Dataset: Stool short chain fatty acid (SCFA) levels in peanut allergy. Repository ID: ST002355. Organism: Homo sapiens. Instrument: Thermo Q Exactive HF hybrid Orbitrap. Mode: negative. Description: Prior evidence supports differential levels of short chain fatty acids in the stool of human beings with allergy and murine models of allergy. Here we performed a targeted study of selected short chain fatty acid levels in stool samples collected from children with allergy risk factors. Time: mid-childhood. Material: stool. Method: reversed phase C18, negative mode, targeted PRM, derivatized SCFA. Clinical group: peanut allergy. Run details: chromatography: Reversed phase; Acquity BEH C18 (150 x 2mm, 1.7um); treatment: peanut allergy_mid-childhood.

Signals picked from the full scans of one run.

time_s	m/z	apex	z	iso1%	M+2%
616	174.9972	9.8e3	-	-	-
616	190.9037	6.4e3	-	-	-
616	461.1226	8.3e3	-	-	-
616	337.2017	8.1e3	-	-	-
616	423.1457	6.7e3	-	-	-
616	151.0389	6.7e3	-	-	-
616	356.1147	1.6e4	-	-	-
616	341.1601	1.5e4	-	-	-
616	491.0862	1.5e4	-	-	-
616	217.9622	1.2e4	-	-	-
616	316.8906	1.1e4	-	-	-
617	263.8890	8.5e3	-	-	-
617	441.1261	7.4e3	-	-	-
617	395.1295	1.4e4	-	-	-
617	381.0876	1.2e4	-	-	-
617	417.1116	1.1e4	-	-	-
617	361.2018	1.1e4	-	-	-
617	496.1014	7.2e3	-	-	-
617	274.8854	7.2e3	-	-	-
617	228.9596	7.1e3	-	-	-
617	343.1751	6.4e3	-	-	-
617	318.0920	2.8e4	-	-	-
617	305.0815	2.3e4	-	-	-
617	425.0959	1.3e4	-	-	-
617	428.1139	1.3e4	-	-	-
617	209.9346	8.7e3	-	-	-
617	323.1062	8.2e3	-	-	-
617	312.9350	7.1e3	-	-	-
617	424.1023	6.8e3	-	-	-
617	385.9384	6.6e3	-	-	-
617	276.0987	2.0e4	-	-	-
617	450.1177	1.2e4	-	-	-
617	396.1539	1.0e4	-	-	-
617	255.1597	8.7e3	-	-	-
618	308.1249	2.5e4	-	-	-
618	285.1704	1.7e4	-	-	-
618	430.8603	7.5e3	-	-	-
618	323.1496	7.3e3	-	-	-
618	159.1015	7.0e3	-	-	-
618	410.1616	7.0e3	-	-	-
618	445.0834	1.0e4	-	-	-
618	359.1706	1.0e4	-	-	-
618	200.1284	9.0e3	-	-	-
618	315.0732	8.2e3	-	-	-
618	272.8985	7.7e3	-	-	-
618	199.0579	7.3e3	-	-	-
618	298.2475	6.9e3	-	-	-
618	392.8694	6.7e3	-	-	-
618	218.9337	6.7e3	-	-	-
619	488.0805	2.0e4	-	-	-
619	281.1366	1.6e4	-	-	-
619	187.1330	1.5e4	-	-	-
619	411.1331	9.8e3	-	-	-
619	159.9808	6.7e3	-	-	-
619	259.1548	6.4e3	-	-	-
619	379.1195	6.4e3	-	-	-
619	323.1148	1.2e4	-	-	-
619	417.0819	1.0e4	-	-	-
619	383.1336	9.2e3	-	-	-
619	279.0847	6.9e3	-	-	-
619	414.1531	1.2e4	-	-	-
619	187.8727	8.1e3	-	-	-
619	381.1141	8.0e3	-	-	-
619	219.9494	6.7e3	-	-	-
619	477.1058	7.9e3	-	-	-
619	159.9380	7.1e3	-	-	-
619	283.1370	7.0e3	-	-	-
619	180.8987	6.5e3	-	-	-
620	425.1632	2.7e4	-	-	-
620	455.1216	2.6e4	1	24	-
620	388.8909	7.6e3	-	-	-
620	203.0556	7.2e3	-	-	-
620	357.1550	2.7e4	-	-	-
620	269.1391	1.8e4	-	-	-
620	437.0703	1.7e4	-	-	-
620	425.1250	1.1e4	-	-	-
620	367.1461	1.0e4	-	-	-
620	482.1404	1.0e4	-	-	-
620	170.9844	8.9e3	-	-	-
620	435.1233	8.9e3	-	-	-
620	221.0812	7.6e3	-	-	-
620	396.1539	6.6e3	-	-	-
620	325.0792	6.3e3	-	-	-
620	170.8322	9.6e3	-	-	-
621	423.0989	2.8e4	-	-	-
621	315.1597	2.0e4	-	-	-
621	386.1720	1.3e4	-	-	-
621	314.9236	6.9e3	-	-	-
621	439.1404	7.3e3	-	-	-
621	315.8328	7.2e3	-	-	-
621	325.2880	6.3e3	-	-	-
621	444.8908	6.9e3	-	-	-
621	358.1117	6.6e3	-	-	-
621	441.1261	6.4e3	-	-	-
621	178.8143	7.8e3	-	-	-
622	361.1655	1.3e4	-	-	-
622	321.1527	6.8e3	-	-	-
622	253.1441	6.8e3	-	-	-
622	353.1425	2.9e4	-	-	-
622	339.1808	1.2e4	-	-	-
622	377.1401	9.6e3	-	-	-
622	389.8912	6.9e3	-	-	-
622	203.0555	6.9e3	-	-	-
622	388.8782	6.5e3	-	-	-
622	423.1456	6.5e3	-	-	-
622	286.9079	6.4e3	-	-	-
622	313.1749	1.1e4	-	-	-
622	298.0637	6.6e3	-	-	-
623	215.1646	2.0e4	-	-	-
623	215.0507	1.7e4	-	-	-
623	370.1407	9.1e3	-	-	-
623	235.8609	7.9e3	-	-	-
623	476.2066	7.5e3	-	-	-
623	285.2068	7.4e3	-	-	-
623	283.1523	7.3e3	-	-	-
623	241.1052	7.2e3	-	-	-
623	432.8648	7.2e3	-	-	-
623	369.9052	6.7e3	-	-	-
623	394.1384	6.5e3	-	-	-
623	305.9173	8.2e3	-	-	-
623	461.1226	8.1e3	-	-	-
623	367.1358	2.8e4	-	-	-
623	397.0777	1.9e4	-	-	-
623	379.0793	1.3e4	-	-	-
623	199.1331	8.4e3	-	-	-
623	185.0810	6.3e3	-	-	-
623	253.9032	6.3e3	-	-	-
623	217.1438	8.1e3	-	-	-
623	309.8562	7.4e3	-	-	-
624	385.9385	7.3e3	-	-	-
624	485.0691	7.0e3	-	-	-
624	403.8781	6.5e3	-	-	-
624	218.9696	6.7e3	-	-	-
624	339.9085	7.3e3	-	-	-
624	325.9007	7.3e3	-	-	-
624	174.9958	1.4e4	-	-	-
624	187.9409	6.8e3	-	-	-
624	360.8575	6.6e3	-	-	-
624	271.1912	6.6e3	-	-	-
625	203.0556	7.2e3	-	-	-
625	165.8933	1.1e4	-	-	-
625	245.1025	6.4e3	-	-	-
626	327.2172	1.2e4	-	-	-
626	484.2198	3.1e4	1	29	-
626	297.0617	3.0e4	-	-	-
626	356.9237	7.5e3	-	-	-
626	265.1417	7.0e3	-	-	-
626	292.9867	6.5e3	-	-	-
626	188.9506	6.4e3	-	-	-
627	221.0813	1.9e4	-	-	-
627	397.2227	1.2e4	-	-	-
627	438.2143	7.2e3	-	-	-
627	283.1370	6.9e3	-	-	-
627	228.9596	6.5e3	-	-	-
627	187.0602	6.4e3	-	-	-
627	187.8727	6.4e3	-	-	-
627	283.1548	9.4e3	-	-	-
627	357.1906	8.8e3	-	-	-
627	388.8781	8.8e3	-	-	-
627	351.2174	8.6e3	-	-	-
627	410.1616	7.5e3	-	-	-
627	162.9114	7.4e3	-	-	-
627	283.0854	6.6e3	-	-	-
627	274.8854	6.3e3	-	-	-
627	397.1156	1.1e4	-	-	-
627	447.1265	1.0e4	-	-	-
627	398.8861	7.6e3	-	-	-
628	299.1859	2.5e4	-	-	-
628	329.0888	1.5e4	-	-	-
628	174.9140	1.5e4	-	-	-
628	180.9288	9.0e3	-	-	-
629	385.1688	3.1e4	-	-	-
629	299.1282	1.6e4	-	-	-
629	287.2226	1.4e4	-	-	-
629	257.1391	9.6e3	-	-	-
629	263.8891	7.8e3	-	-	-
629	297.2432	2.6e4	-	-	-
629	174.9964	1.4e4	-	-	-
629	430.8600	7.4e3	-	-	-
630	400.9089	9.0e3	-	-	-
630	162.0185	7.4e3	-	-	-
630	323.1496	8.8e3	-	-	-
630	349.1652	9.3e3	-	-	-
630	174.0010	6.6e3	-	-	-
630	283.1184	7.4e3	-	-	-
631	359.1707	2.6e4	-	-	-
631	423.1820	1.6e4	-	-	-
631	246.1634	7.0e3	-	-	-
631	329.2330	6.9e3	-	-	-
631	286.9080	6.8e3	-	-	-
631	320.8705	7.4e3	-	-	-
631	286.9696	6.7e3	-	-	-
631	309.8562	6.5e3	-	-	-
631	236.8570	6.5e3	-	-	-
631	180.9290	8.6e3	-	-	-
631	383.1061	7.5e3	-	-	-
631	394.8914	6.9e3	-	-	-
632	297.0619	2.3e4	-	-	-
632	213.0144	1.2e4	-	-	-
632	345.9013	7.7e3	-	-	-
